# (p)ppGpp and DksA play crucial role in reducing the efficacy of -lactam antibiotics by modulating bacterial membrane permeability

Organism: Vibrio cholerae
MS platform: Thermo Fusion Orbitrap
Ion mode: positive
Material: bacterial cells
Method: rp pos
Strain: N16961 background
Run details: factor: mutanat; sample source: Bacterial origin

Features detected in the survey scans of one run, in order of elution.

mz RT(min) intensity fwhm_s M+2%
183.0994 11.99 5.5e3 46 -
120.9788 12.02 2.6e4 39 -
144.9809 12.02 2.5e4 39 -
160.9600 12.02 2.0e4 37 -
151.0452 12.02 1.7e4 48 -
197.0178 12.02 9.0e3 32 -
317.1272 12.02 8.7e3 34 -
131.9614 12.02 7.5e3 43 -
355.2820 12.02 6.9e3 23 -
141.0906 12.02 6.9e3 27 -
192.0085 12.02 6.9e3 55 -
306.2429 12.02 5.6e3 53 -
207.0628 12.02 4.8e3 20 -
239.0891 12.02 4.7e3 48 -
139.0503 12.02 4.0e3 34 -
88.9911 12.04 3.1e4 39 -
117.9893 12.04 3.0e4 41 -
359.2105 12.04 2.6e4 37 -
285.1911 12.04 1.8e4 50 -
176.9744 12.04 1.7e4 32 -
158.0125 12.04 1.4e4 37 -
140.0319 12.04 1.1e4 37 -
269.2110 12.04 1.1e4 30 -
193.1199 12.04 1.1e4 50 -
246.9438 12.04 8.4e3 20 -
152.9472 12.04 8.2e3 21 -
175.0358 12.04 7.9e3 30 -
325.1353 12.04 7.6e3 27 -
641.7355 12.04 6.9e3 11 -
107.0017 12.04 6.8e3 30 -
165.0904 12.04 6.7e3 16 -
217.8671 12.04 6.1e3 21 -
327.2508 12.04 6.0e3 25 -
669.3322 12.04 5.3e3 12 -
197.1148 12.04 5.3e3 50 -
157.0836 12.07 3.0e4 69 -
174.9756 12.07 2.3e4 37 -
345.1949 12.07 1.7e4 32 -
642.7434 12.07 1.5e4 14 -
118.9902 12.07 1.1e4 36 -
167.1066 12.07 9.6e3 28 -
203.0591 12.07 7.9e3 37 -
133.9762 12.07 7.3e3 16 -
256.0792 12.07 6.2e3 37 -
230.9663 12.07 5.5e3 7 -
253.2154 12.07 5.4e3 12 -
80.9480 12.10 1.2e4 50 -
162.9588 12.10 1.2e4 30 -
281.9446 12.10 6.9e3 28 -
244.8862 12.10 6.4e3 23 -
271.0328 12.10 5.7e3 14 -
173.0785 12.10 5.7e3 66 -
255.1956 12.10 4.5e3 14 -
279.2725 12.10 4.5e3 66 -
341.2663 12.13 9.5e3 41 -
154.9557 12.13 5.5e3 41 -
81.0530 12.13 5.4e3 53 -
457.2714 12.13 4.7e3 11 -
254.9150 12.13 3.7e3 16 -
313.2140 12.16 2.1e4 48 -
213.1482 12.16 4.4e3 14 -
219.8642 12.16 3.9e3 9 -
159.0652 12.16 3.6e3 27 -
107.9669 12.19 2.2e4 46 -
255.1721 12.19 2.1e4 46 -
277.2649 12.19 7.7e3 28 -
217.1070 12.19 6.5e3 27 -
311.2559 12.19 5.9e3 55 -
136.9926 12.19 5.1e3 9 -
449.3601 12.19 3.9e3 23 -
250.9031 12.19 3.5e3 12 -
129.0303 12.22 1.9e4 44 -
123.0034 12.22 1.8e4 43 -
299.1983 12.22 1.5e4 50 -
255.1357 12.22 7.2e3 25 -
253.2162 12.22 6.1e3 12 -
123.9408 12.22 5.1e3 19 -
207.1591 12.22 5.1e3 25 -
281.2477 12.22 4.9e3 12 -
118.0945 12.22 4.3e3 30 -
141.0312 12.22 4.1e3 12 -
161.0960 12.22 3.2e3 19 -
240.1651 12.25 1.3e4 89 -
271.1307 12.25 5.0e3 16 -
117.1023 12.25 4.4e3 34 -
203.1431 12.25 4.2e3 34 -
257.2112 12.25 3.6e3 12 -
343.2331 12.25 3.2e3 12 -
295.2244 12.28 5.7e3 50 -
249.1851 12.28 4.4e3 16 -
317.1150 12.28 3.7e3 14 -
171.1015 12.31 5.6e3 12 -
179.1067 12.31 3.9e3 16 -
195.0992 12.31 3.7e3 12 -
149.9974 12.34 1.3e4 66 -
151.0750 12.34 4.9e3 19 -
187.0014 12.34 4.7e3 28 -
325.1777 12.37 9.7e3 51 -
236.2090 12.37 4.4e3 28 -
171.0633 12.37 3.5e3 11 -
250.2014 12.37 3.2e3 41 -
113.0190 12.40 1.4e4 46 -
196.0029 12.40 9.2e3 41 -
219.0276 12.40 8.4e3 28 -
577.9669 12.40 6.1e3 28 -
128.1071 12.40 4.8e3 41 -
86.0602 12.40 4.0e3 23 -
175.1105 12.40 3.8e3 19 -
205.0119 12.43 1.3e4 53 -
159.9823 12.43 9.9e3 82 -
253.2162 12.43 6.3e3 16 -
151.9746 12.43 3.6e3 14 -
237.1461 12.43 3.2e3 12 -
477.1464 12.46 2.9e4 89 -
377.2629 12.46 4.8e3 27 -
251.2007 12.46 4.3e3 12 -
617.1975 12.46 3.7e3 30 -
220.1777 12.46 3.1e3 12 -
175.9884 12.49 4.4e3 27 -
136.0757 12.49 4.0e3 11 -
158.0029 12.49 3.4e3 21 -
137.0583 12.49 3.2e3 7 -
141.0909 12.52 8.3e3 34 -
483.0762 12.52 4.9e3 34 -
316.1333 12.52 4.9e3 64 -
352.2824 12.52 4.3e3 35 -
185.0804 12.52 3.8e3 12 -
167.1067 12.55 1.2e4 30 -
143.0703 12.55 7.9e3 48 -
213.0006 12.55 6.7e3 73 -
155.0703 12.55 4.2e3 19 -
293.2880 12.55 3.7e3 21 -
307.1860 12.58 4.0e3 18 -
292.2200 12.58 3.6e3 27 -
193.1223 12.58 3.4e3 25 -
139.0546 12.61 1.1e4 35 -
112.0758 12.61 4.3e3 48 -
129.0539 12.61 4.3e3 21 -
289.2375 12.61 4.0e3 48 -
164.1363 12.61 3.7e3 25 -
153.0523 12.61 3.4e3 25 -
165.0910 12.64 1.1e4 32 -
217.0319 12.64 1.1e4 51 -
227.1642 12.64 4.8e3 43 -
257.2112 12.64 4.5e3 57 -
131.9505 12.64 4.2e3 18 -
175.1118 12.64 3.8e3 14 -
172.1414 12.64 3.7e3 28 -
183.1015 12.67 7.6e3 53 -
243.1955 12.67 4.9e3 34 -
164.9773 12.67 4.8e3 61 -
196.9613 12.67 4.7e3 23 -
125.1326 12.67 4.2e3 25 -
158.1257 12.67 4.1e3 27 -
432.0262 12.67 3.9e3 12 -
295.0094 12.67 3.7e3 27 -
151.9746 12.69 5.6e3 39 -
247.1121 12.69 4.4e3 53 -
267.2320 12.69 4.3e3 16 -
286.9323 12.69 3.8e3 18 -
252.1888 12.69 3.3e3 21 -
171.1016 12.72 6.5e3 30 -
116.0166 12.72 5.7e3 103 -
151.0752 12.72 4.6e3 23 -
387.0963 12.72 4.3e3 41 -
449.1219 12.72 3.7e3 12 -
255.1357 12.72 3.6e3 21 -
122.0894 12.72 3.3e3 16 -
151.0068 12.72 3.2e3 16 -
141.0910 12.75 9.3e3 19 -
231.0112 12.75 5.2e3 46 -
235.1905 12.75 4.2e3 62 -
393.2977 12.75 3.8e3 28 -
273.2061 12.75 3.2e3 23 -
167.0680 12.75 2.7e3 12 -
168.0080 12.78 9.7e3 50 -
126.0423 12.78 4.7e3 52 -
205.1224 12.78 4.0e3 68 -
377.2631 12.78 3.8e3 16 -
199.9845 12.78 3.3e3 14 -
135.0233 12.81 2.1e4 55 -
167.1067 12.81 1.2e4 73 -
161.0961 12.81 4.5e3 16 -
431.0860 12.81 4.3e3 16 -
521.1360 12.81 4.0e3 43 -
148.9758 12.84 1.9e4 7 -
594.1586 12.84 5.0e3 73 -
143.0816 12.84 4.0e3 18 -
138.0541 12.84 3.9e3 21 -
129.0543 12.84 3.9e3 16 -
151.0752 12.87 5.7e3 7 -
141.0547 12.87 4.7e3 20 -
251.2370 12.87 3.6e3 12 -
206.9512 12.90 4.1e3 16 -
195.1001 12.90 3.2e3 41 -
265.2163 12.90 3.0e3 14 -
107.0285 12.93 8.7e3 37 -
203.1642 12.93 4.3e3 46 -
145.0860 12.93 3.9e3 14 -
173.0805 12.93 3.9e3 32 -
255.2432 12.93 3.3e3 12 -
211.2057 12.96 4.6e3 50 -
128.1152 12.96 3.3e3 32 -
194.1469 12.96 3.3e3 25 -
165.0910 12.99 1.8e4 12 -
229.1799 12.99 5.0e3 101 -
280.0968 13.02 3.9e3 27 -
115.0869 13.02 3.6e3 16 -
151.0066 13.02 3.5e3 9 -
207.1356 13.02 3.1e3 14 -
136.0757 13.02 3.0e3 14 -
241.2048 13.05 5.6e3 14 -
164.9797 13.05 5.5e3 71 -
238.0826 13.05 2.9e3 9 -
148.9758 13.08 2.3e4 14 -
115.0385 13.08 4.4e3 11 -
137.0597 13.08 3.9e3 41 -
159.1128 13.08 3.5e3 18 -
483.0761 13.08 3.2e3 14 -
313.1987 13.08 2.5e3 9 -
218.2196 13.11 5.0e3 30 -
187.0965 13.11 4.2e3 66 -
85.0286 13.11 3.0e3 9 -
252.1888 13.14 5.1e3 39 -
126.0551 13.14 4.2e3 20 -
142.9491 13.14 3.4e3 20 -
199.9845 13.14 3.2e3 11 -
141.0660 13.17 3.0e3 11 -
100.0839 13.17 3.0e3 18 -
239.0762 13.20 4.5e3 30 -
128.1071 13.20 4.2e3 55 -
191.1794 13.20 3.6e3 27 -
292.2199 13.20 3.4e3 25 -
173.9848 13.20 3.2e3 23 -
167.0682 13.20 3.0e3 14 -
183.1015 13.23 8.8e3 36 -
217.1071 13.23 7.7e3 92 -
203.0592 13.23 3.6e3 16 -
144.1101 13.26 3.9e3 7 -
216.1288 13.26 3.8e3 25 -
201.1850 13.26 3.7e3 25 -
152.9692 13.26 3.4e3 7 -
104.0789 13.26 3.0e3 14 -
148.9757 13.29 2.1e4 18 -
251.2007 13.29 5.3e3 59 -
145.0860 13.29 4.7e3 20 -
139.1393 13.29 4.0e3 25 -
306.2429 13.29 3.9e3 27 -
223.0966 13.29 3.1e3 7 -
165.0910 13.32 2.2e4 22 -
225.1480 13.32 4.5e3 14 -
278.1833 13.35 4.6e3 48 -
332.2796 13.35 4.4e3 34 -
241.2048 13.35 4.3e3 32 -
206.0668 13.35 4.0e3 18 -
242.2196 13.35 3.6e3 9 -
104.0707 13.35 3.3e3 14 -
151.0068 13.35 3.1e3 9 -
173.0792 13.35 2.6e3 18 -
104.0343 13.41 3.8e3 18 -
320.2879 13.41 3.7e3 18 -
215.2006 13.41 3.4e3 13 -
141.0910 13.44 1.4e4 43 -
129.0547 13.44 6.9e3 18 -
139.0503 13.44 4.1e3 16 -
72.0891 13.44 3.4e3 14 -
96.0890 13.44 3.1e3 7 -
369.3517 13.44 3.0e3 12 -
236.2090 13.50 4.3e3 34 -
194.1621 13.50 3.8e3 19 -
265.2163 13.50 3.6e3 34 -
321.3194 13.50 3.3e3 20 -
228.2040 13.50 3.1e3 14 -
162.9913 13.53 2.3e4 7 -
179.1064 13.53 4.0e3 34 -
392.2878 13.56 4.4e3 11 -
151.9746 13.56 4.3e3 16 -
279.2724 13.56 3.6e3 23 -
352.9160 13.56 3.0e3 12 -
267.1956 13.59 4.4e3 23 -
194.1468 13.59 4.2e3 19 -
201.1121 13.59 3.8e3 18 -
207.1592 13.59 3.5e3 66 -
266.9780 13.61 4.4e3 23 -
207.2108 13.61 3.7e3 32 -
242.2197 13.64 4.2e3 14 -
123.0441 13.64 4.2e3 30 -
203.1278 13.64 4.2e3 45 -
104.0707 13.64 4.1e3 11 -
102.0093 13.64 3.1e3 30 -
95.0493 13.64 2.6e3 12 -
137.0595 13.67 5.8e3 7 -
215.2006 13.67 4.3e3 12 -
217.1588 13.67 3.9e3 36 -
111.0554 13.67 3.7e3 16 -
159.1128 13.67 3.2e3 9 -
148.9757 13.70 2.3e4 11 -
270.2509 13.70 5.3e3 37 -
162.9914 13.73 2.1e4 19 -
152.9975 13.73 4.5e3 9 -
81.0449 13.73 4.1e3 27 -
307.3039 13.73 3.5e3 16 -
179.1064 13.73 3.5e3 11 -
239.1648 13.73 3.1e3 23 -
251.2370 13.76 4.0e3 46 -
103.0060 13.76 3.3e3 14 -
129.0660 13.79 4.1e3 59 -
173.0798 13.79 3.9e3 27 -
112.0758 13.79 3.3e3 12 -
374.1027 13.82 6.3e3 9 -
140.9525 13.82 3.1e3 11 -
206.1985 13.82 2.4e3 11 -
165.0910 13.88 2.7e4 28 -
